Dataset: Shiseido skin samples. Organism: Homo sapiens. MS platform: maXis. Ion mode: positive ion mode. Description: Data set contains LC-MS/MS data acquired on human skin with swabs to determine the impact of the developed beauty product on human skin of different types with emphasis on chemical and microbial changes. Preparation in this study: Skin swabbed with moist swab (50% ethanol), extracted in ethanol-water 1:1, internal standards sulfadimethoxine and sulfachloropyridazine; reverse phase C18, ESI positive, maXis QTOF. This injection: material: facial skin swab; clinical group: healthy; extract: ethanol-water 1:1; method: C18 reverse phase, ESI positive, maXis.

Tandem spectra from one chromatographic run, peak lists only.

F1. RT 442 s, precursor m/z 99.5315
BEGIN PEAKS
97.027 = 999
88.023 = 959
79.018 = 472
83.087 = 233
END PEAKS

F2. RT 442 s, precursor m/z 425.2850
BEGIN PEAKS
425.288 = 999
423.286 = 169
160.081 = 106
399.221 = 98
413.772 = 94
308.876 = 87
241.918 = 85
240.907 = 83
368.873 = 81
329.238 = 75
391.862 = 65
288.916 = 60
407.857 = 57
314.834 = 54
409.904 = 51
377.256 = 50
360.847 = 46
409.860 = 33
END PEAKS

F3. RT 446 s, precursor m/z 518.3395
BEGIN PEAKS
518.344 = 999
515.392 = 295
516.400 = 282
507.492 = 151
515.353 = 120
305.169 = 79
498.499 = 77
332.300 = 69
436.774 = 68
298.267 = 59
95.014 = 56
499.005 = 55
333.179 = 54
501.282 = 52
283.179 = 51
329.312 = 50
171.030 = 45
297.834 = 45
END PEAKS

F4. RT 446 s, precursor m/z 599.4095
BEGIN PEAKS
599.410 = 999
477.289 = 85
311.302 = 70
597.863 = 56
311.288 = 55
332.891 = 52
155.099 = 52
563.379 = 50
406.358 = 47
554.401 = 47
592.728 = 45
331.186 = 44
554.081 = 43
437.278 = 42
491.319 = 39
566.994 = 38
573.694 = 38
265.152 = 37
END PEAKS

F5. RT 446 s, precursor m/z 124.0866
BEGIN PEAKS
124.088 = 999
102.973 = 51
END PEAKS

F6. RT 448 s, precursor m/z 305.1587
BEGIN PEAKS
305.157 = 999
303.225 = 54
289.899 = 53
303.138 = 47
234.114 = 46
259.140 = 43
194.910 = 12
END PEAKS

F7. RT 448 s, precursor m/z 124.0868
BEGIN PEAKS
124.087 = 999
88.951 = 78
END PEAKS

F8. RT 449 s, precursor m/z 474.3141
BEGIN PEAKS
419.235 = 999
251.044 = 843
471.807 = 740
307.105 = 732
472.364 = 629
471.368 = 547
472.291 = 411
283.170 = 378
471.339 = 370
173.075 = 358
133.086 = 337
241.088 = 333
388.890 = 333
390.218 = 333
332.120 = 321
363.169 = 317
364.175 = 279
459.249 = 279
END PEAKS

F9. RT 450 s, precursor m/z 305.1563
BEGIN PEAKS
305.157 = 999
302.206 = 102
147.114 = 83
202.033 = 76
235.069 = 62
303.111 = 52
END PEAKS

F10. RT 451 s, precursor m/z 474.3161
BEGIN PEAKS
474.316 = 999
419.233 = 227
472.367 = 222
471.362 = 153
471.805 = 115
455.417 = 88
374.765 = 86
197.094 = 85
365.214 = 85
265.894 = 81
279.108 = 79
388.870 = 78
469.806 = 77
363.168 = 75
471.317 = 73
389.202 = 72
393.218 = 70
413.310 = 65
END PEAKS

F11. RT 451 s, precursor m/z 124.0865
BEGIN PEAKS
124.086 = 999
86.993 = 160
END PEAKS

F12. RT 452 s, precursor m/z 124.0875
BEGIN PEAKS
124.088 = 999
108.061 = 109
END PEAKS

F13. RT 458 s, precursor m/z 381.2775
BEGIN PEAKS
381.278 = 999
266.851 = 159
215.262 = 136
214.265 = 133
295.258 = 129
372.227 = 121
362.230 = 120
295.193 = 98
189.084 = 27
END PEAKS

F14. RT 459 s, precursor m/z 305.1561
BEGIN PEAKS
305.160 = 999
115.077 = 113
183.198 = 91
226.857 = 80
233.067 = 66
280.110 = 58
END PEAKS

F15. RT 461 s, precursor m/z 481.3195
BEGIN PEAKS
481.326 = 999
219.141 = 245
219.100 = 220
177.117 = 209
272.979 = 193
160.986 = 175
466.417 = 164
478.306 = 162
275.142 = 159
438.839 = 157
239.161 = 135
376.857 = 130
423.306 = 121
443.301 = 117
289.164 = 99
314.857 = 67
END PEAKS

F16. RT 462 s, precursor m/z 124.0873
BEGIN PEAKS
124.084 = 999
END PEAKS

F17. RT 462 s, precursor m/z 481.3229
BEGIN PEAKS
481.325 = 999
478.320 = 177
390.856 = 143
231.159 = 120
333.188 = 116
479.382 = 106
131.109 = 100
278.898 = 93
327.199 = 93
238.045 = 92
445.258 = 88
445.076 = 76
444.745 = 69
267.136 = 52
479.321 = 51
394.310 = 48
153.149 = 41
153.855 = 33
END PEAKS

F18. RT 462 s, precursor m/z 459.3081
BEGIN PEAKS
459.313 = 999
457.308 = 319
448.812 = 166
439.312 = 129
455.078 = 124
346.809 = 123
443.275 = 121
313.276 = 119
457.366 = 118
277.097 = 107
441.363 = 99
362.206 = 94
216.169 = 79
411.269 = 72
238.846 = 30
238.829 = 29
END PEAKS

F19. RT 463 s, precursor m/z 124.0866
BEGIN PEAKS
124.087 = 999
123.096 = 208
124.050 = 106
END PEAKS

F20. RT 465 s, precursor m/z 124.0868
BEGIN PEAKS
124.087 = 999
112.647 = 23
END PEAKS

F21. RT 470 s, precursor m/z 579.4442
BEGIN PEAKS
311.292 = 999
312.296 = 261
579.446 = 176
576.892 = 129
313.301 = 83
133.083 = 67
473.378 = 61
469.797 = 58
298.288 = 52
577.474 = 49
415.180 = 46
309.275 = 43
313.327 = 39
231.924 = 35
385.332 = 34
335.155 = 33
508.898 = 33
311.364 = 30
END PEAKS

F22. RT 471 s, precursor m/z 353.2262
BEGIN PEAKS
353.222 = 999
311.303 = 309
113.026 = 233
189.163 = 173
322.256 = 166
220.091 = 152
263.082 = 149
331.214 = 141
312.301 = 132
313.298 = 101
300.085 = 94
237.065 = 83
101.061 = 81
290.887 = 80
331.295 = 51
END PEAKS

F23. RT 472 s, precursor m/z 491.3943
BEGIN PEAKS
311.293 = 999
312.295 = 256
488.332 = 137
89.063 = 84
489.314 = 59
488.828 = 54
429.358 = 53
267.265 = 50
386.356 = 48
465.254 = 46
456.721 = 43
234.186 = 43
473.378 = 43
223.934 = 41
240.924 = 38
472.802 = 38
385.324 = 37
338.871 = 36
END PEAKS

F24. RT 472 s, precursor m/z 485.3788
BEGIN PEAKS
485.378 = 999
483.363 = 239
438.854 = 86
433.242 = 75
275.154 = 59
101.056 = 58
300.893 = 52
383.826 = 34
297.109 = 19
END PEAKS

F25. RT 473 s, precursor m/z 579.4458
BEGIN PEAKS
311.294 = 999
312.297 = 198
579.444 = 195
473.385 = 96
313.294 = 92
577.414 = 80
559.770 = 74
145.092 = 67
429.359 = 65
189.110 = 57
474.387 = 48
313.190 = 47
241.257 = 42
576.905 = 41
313.109 = 41
536.802 = 39
576.535 = 39
385.339 = 39
END PEAKS

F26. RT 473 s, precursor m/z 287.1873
BEGIN PEAKS
154.055 = 999
132.045 = 519
240.920 = 297
219.053 = 50
END PEAKS

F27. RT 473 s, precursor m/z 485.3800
BEGIN PEAKS
485.382 = 999
483.366 = 553
265.882 = 226
195.065 = 196
415.801 = 196
263.109 = 182
133.083 = 159
219.154 = 143
317.136 = 143
467.374 = 129
451.246 = 127
467.336 = 120
428.849 = 115
269.183 = 92
441.323 = 90
459.170 = 83
483.418 = 83
459.333 = 60
END PEAKS

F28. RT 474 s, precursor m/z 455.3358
BEGIN PEAKS
455.333 = 999
452.964 = 160
404.228 = 128
125.132 = 123
327.294 = 123
250.178 = 74
255.123 = 71
237.877 = 64
449.780 = 56
342.224 = 54
380.960 = 23
328.178 = 14
END PEAKS

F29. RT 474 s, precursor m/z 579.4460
BEGIN PEAKS
311.297 = 999
312.301 = 597
579.447 = 281
313.317 = 129
331.217 = 127
116.996 = 122
133.087 = 112
227.198 = 112
577.406 = 108
207.122 = 99
309.282 = 96
561.385 = 94
314.198 = 86
545.379 = 84
199.166 = 71
216.122 = 68
561.589 = 66
576.445 = 66
END PEAKS

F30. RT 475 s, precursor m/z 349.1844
BEGIN PEAKS
349.182 = 999
259.099 = 108
347.212 = 97
261.103 = 84
177.161 = 80
333.308 = 77
331.289 = 69
313.291 = 59
332.312 = 53
333.095 = 32
END PEAKS

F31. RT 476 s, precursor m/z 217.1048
BEGIN PEAKS
217.104 = 999
200.921 = 211
175.926 = 140
194.907 = 140
194.927 = 40
END PEAKS

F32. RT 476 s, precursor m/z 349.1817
BEGIN PEAKS
349.182 = 999
331.306 = 216
312.844 = 141
256.879 = 116
284.879 = 110
347.262 = 95
347.161 = 94
277.854 = 90
320.901 = 90
332.303 = 87
293.864 = 81
310.864 = 72
242.135 = 70
END PEAKS

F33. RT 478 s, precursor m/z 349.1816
BEGIN PEAKS
349.181 = 999
236.880 = 119
331.305 = 113
332.844 = 103
333.302 = 92
290.869 = 76
265.167 = 35
END PEAKS

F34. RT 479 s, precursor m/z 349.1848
BEGIN PEAKS
349.186 = 999
331.317 = 212
331.934 = 206
331.294 = 133
347.176 = 127
318.256 = 54
END PEAKS

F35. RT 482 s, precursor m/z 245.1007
BEGIN PEAKS
245.097 = 999
206.113 = 450
212.254 = 377
158.076 = 312
174.973 = 187
227.089 = 172
173.910 = 169
139.838 = 58
END PEAKS

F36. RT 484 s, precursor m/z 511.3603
BEGIN PEAKS
511.359 = 999
177.110 = 204
374.886 = 179
406.351 = 166
140.114 = 144
509.824 = 136
323.186 = 131
492.759 = 131
495.398 = 128
342.921 = 121
150.968 = 108
450.821 = 93
401.845 = 68
END PEAKS

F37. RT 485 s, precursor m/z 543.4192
BEGIN PEAKS
543.423 = 999
541.441 = 218
498.508 = 151
445.789 = 149
360.231 = 145
541.367 = 134
390.832 = 125
540.435 = 123
426.741 = 113
492.179 = 107
540.477 = 102
325.295 = 101
456.767 = 98
337.104 = 97
501.528 = 96
494.437 = 95
509.333 = 93
427.342 = 92
END PEAKS

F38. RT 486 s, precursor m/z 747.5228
BEGIN PEAKS
747.521 = 999
647.432 = 107
463.260 = 97
629.728 = 71
375.184 = 61
276.146 = 59
133.086 = 56
177.117 = 56
731.965 = 56
745.523 = 56
274.248 = 53
746.022 = 50
740.040 = 49
704.688 = 48
745.465 = 48
585.747 = 48
745.589 = 46
300.202 = 45
END PEAKS

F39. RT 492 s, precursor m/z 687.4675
BEGIN PEAKS
687.468 = 999
684.442 = 113
684.955 = 71
685.478 = 71
275.264 = 49
627.456 = 47
683.686 = 42
368.826 = 40
103.079 = 39
575.483 = 39
537.954 = 36
403.183 = 34
544.403 = 32
603.682 = 31
622.453 = 31
348.169 = 29
676.460 = 29
314.213 = 28
END PEAKS

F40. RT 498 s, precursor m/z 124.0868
BEGIN PEAKS
124.086 = 999
83.059 = 37
END PEAKS

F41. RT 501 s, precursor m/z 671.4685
BEGIN PEAKS
671.468 = 999
669.914 = 33
411.264 = 32
196.087 = 28
378.861 = 25
669.512 = 25
283.262 = 22
495.297 = 21
471.302 = 20
168.006 = 19
485.325 = 19
669.553 = 19
360.333 = 18
643.424 = 18
605.759 = 18
309.269 = 16
566.786 = 16
171.103 = 15
END PEAKS

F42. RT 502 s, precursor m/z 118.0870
BEGIN PEAKS
118.087 = 999
96.026 = 19
END PEAKS

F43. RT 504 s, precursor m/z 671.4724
BEGIN PEAKS
671.469 = 999
573.391 = 156
574.400 = 111
669.439 = 81
669.408 = 72
531.381 = 47
669.517 = 44
664.378 = 42
532.406 = 39
622.381 = 33
556.755 = 32
531.411 = 30
640.687 = 28
668.454 = 28
636.685 = 28
652.948 = 28
169.043 = 26
439.332 = 25
END PEAKS

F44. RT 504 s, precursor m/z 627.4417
BEGIN PEAKS
627.443 = 999
576.842 = 55
625.461 = 52
444.785 = 46
581.186 = 46
608.486 = 46
157.124 = 45
582.733 = 43
368.358 = 41
552.335 = 37
480.659 = 37
625.632 = 33
427.271 = 33
382.368 = 32
567.205 = 32
438.748 = 31
161.100 = 30
564.773 = 30
END PEAKS

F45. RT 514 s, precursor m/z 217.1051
BEGIN PEAKS
217.105 = 999
200.926 = 130
END PEAKS

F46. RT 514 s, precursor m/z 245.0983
BEGIN PEAKS
245.097 = 999
125.095 = 150
227.932 = 37
END PEAKS

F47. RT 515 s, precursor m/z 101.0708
BEGIN PEAKS
101.072 = 999
100.919 = 110
END PEAKS

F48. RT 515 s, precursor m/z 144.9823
BEGIN PEAKS
144.981 = 999
121.965 = 894
123.970 = 207
135.791 = 78
END PEAKS

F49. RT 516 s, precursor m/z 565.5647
BEGIN PEAKS
565.558 = 999
310.309 = 611
309.322 = 314
281.299 = 289
327.342 = 271
312.322 = 267
311.308 = 254
555.013 = 254
518.790 = 209
299.305 = 189
282.284 = 180
563.558 = 174
481.783 = 166
117.100 = 154
467.317 = 152
217.143 = 148
346.809 = 127
286.812 = 125
END PEAKS

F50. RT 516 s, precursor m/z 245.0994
BEGIN PEAKS
245.099 = 999
185.072 = 128
END PEAKS

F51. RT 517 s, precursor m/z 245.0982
BEGIN PEAKS
245.098 = 999
107.963 = 162
179.979 = 34
END PEAKS

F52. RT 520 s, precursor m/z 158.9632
BEGIN PEAKS
90.977 = 999
158.961 = 446
END PEAKS

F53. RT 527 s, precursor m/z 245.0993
BEGIN PEAKS
245.100 = 999
189.117 = 148
123.875 = 138
228.889 = 58
END PEAKS

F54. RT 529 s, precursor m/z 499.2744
BEGIN PEAKS
499.274 = 999
302.820 = 157
177.112 = 133
162.906 = 107
497.389 = 107
358.086 = 100
284.818 = 90
162.061 = 81
308.812 = 74
438.810 = 74
479.291 = 70
455.189 = 67
448.769 = 61
452.934 = 60
468.839 = 56
342.863 = 49
340.882 = 48
464.724 = 46
END PEAKS

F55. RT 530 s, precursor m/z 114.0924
BEGIN PEAKS
114.092 = 999
114.124 = 261
114.288 = 41
END PEAKS

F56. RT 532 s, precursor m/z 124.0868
BEGIN PEAKS
124.087 = 999
97.075 = 17
END PEAKS

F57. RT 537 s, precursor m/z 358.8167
BEGIN PEAKS
80.948 = 999
190.901 = 953
103.076 = 731
313.190 = 592
357.220 = 463
338.878 = 435
233.020 = 342
END PEAKS

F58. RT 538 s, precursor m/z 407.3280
BEGIN PEAKS
407.331 = 999
201.058 = 106
292.075 = 103
233.099 = 89
362.817 = 86
344.809 = 72
361.326 = 67
405.323 = 54
183.066 = 27
END PEAKS

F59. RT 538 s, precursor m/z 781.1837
BEGIN PEAKS
781.192 = 999
779.228 = 239
778.237 = 131
662.892 = 121
101.079 = 109
779.666 = 108
173.153 = 97
301.068 = 92
117.088 = 87
376.079 = 87
778.294 = 87
647.484 = 82
275.085 = 77
411.113 = 76
313.134 = 75
583.465 = 73
612.419 = 72
719.490 = 72
END PEAKS

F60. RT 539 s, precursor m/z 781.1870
BEGIN PEAKS
781.189 = 999
371.095 = 114
719.753 = 102
779.225 = 99
358.070 = 88
402.726 = 83
777.238 = 83
119.086 = 81
309.286 = 80
764.613 = 78
305.165 = 70
587.553 = 68
777.636 = 66
360.035 = 63
583.709 = 63
778.218 = 63
123.087 = 62
525.338 = 62
END PEAKS

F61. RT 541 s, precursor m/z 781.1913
BEGIN PEAKS
779.225 = 999
778.227 = 873
781.180 = 521
765.487 = 297
777.220 = 249
101.096 = 237
133.089 = 221
779.004 = 201
221.149 = 199
700.112 = 195
717.287 = 191
445.108 = 189
672.687 = 185
586.683 = 175
779.526 = 175
99.082 = 169
609.858 = 169
648.732 = 169
END PEAKS

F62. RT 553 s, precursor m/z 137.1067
BEGIN PEAKS
109.076 = 999
137.106 = 514
123.066 = 342
91.053 = 297
END PEAKS

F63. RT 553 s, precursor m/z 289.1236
BEGIN PEAKS
289.125 = 999
184.885 = 294
287.104 = 282
241.917 = 268
242.910 = 268
END PEAKS

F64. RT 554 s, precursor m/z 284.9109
BEGIN PEAKS
240.921 = 999
90.982 = 411
266.142 = 401
97.099 = 373
159.153 = 356
281.909 = 245
218.931 = 239
283.297 = 211
217.924 = 207
242.279 = 166
END PEAKS

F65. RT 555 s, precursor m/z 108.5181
BEGIN PEAKS
99.367 = 999
END PEAKS

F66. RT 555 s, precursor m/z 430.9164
BEGIN PEAKS
226.955 = 999
158.963 = 899
176.066 = 603
294.944 = 328
304.982 = 312
428.346 = 307
368.861 = 285
300.883 = 233
363.872 = 233
414.970 = 201
428.882 = 106
339.034 = 58
END PEAKS

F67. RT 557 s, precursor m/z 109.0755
BEGIN PEAKS
109.073 = 999
108.084 = 376
109.373 = 64
END PEAKS

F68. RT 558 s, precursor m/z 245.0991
BEGIN PEAKS
245.100 = 999
124.086 = 136
END PEAKS

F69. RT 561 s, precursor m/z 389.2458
BEGIN PEAKS
387.238 = 999
387.277 = 928
374.025 = 707
252.876 = 578
360.851 = 528
219.922 = 500
320.856 = 421
225.104 = 414
344.870 = 293
END PEAKS

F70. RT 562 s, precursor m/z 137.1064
BEGIN PEAKS
137.110 = 999
98.075 = 242
END PEAKS

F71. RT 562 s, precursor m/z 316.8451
BEGIN PEAKS
315.181 = 999
235.174 = 434
80.947 = 397
276.141 = 383
229.150 = 201
158.960 = 131
149.869 = 51
END PEAKS

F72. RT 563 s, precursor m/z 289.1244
BEGIN PEAKS
289.127 = 999
270.234 = 242
287.155 = 202
241.914 = 190
222.976 = 96
END PEAKS

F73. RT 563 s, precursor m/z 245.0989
BEGIN PEAKS
245.099 = 999
164.085 = 43
END PEAKS

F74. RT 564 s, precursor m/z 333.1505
BEGIN PEAKS
333.148 = 999
331.210 = 519
296.922 = 274
107.074 = 229
165.930 = 196
315.193 = 163
END PEAKS
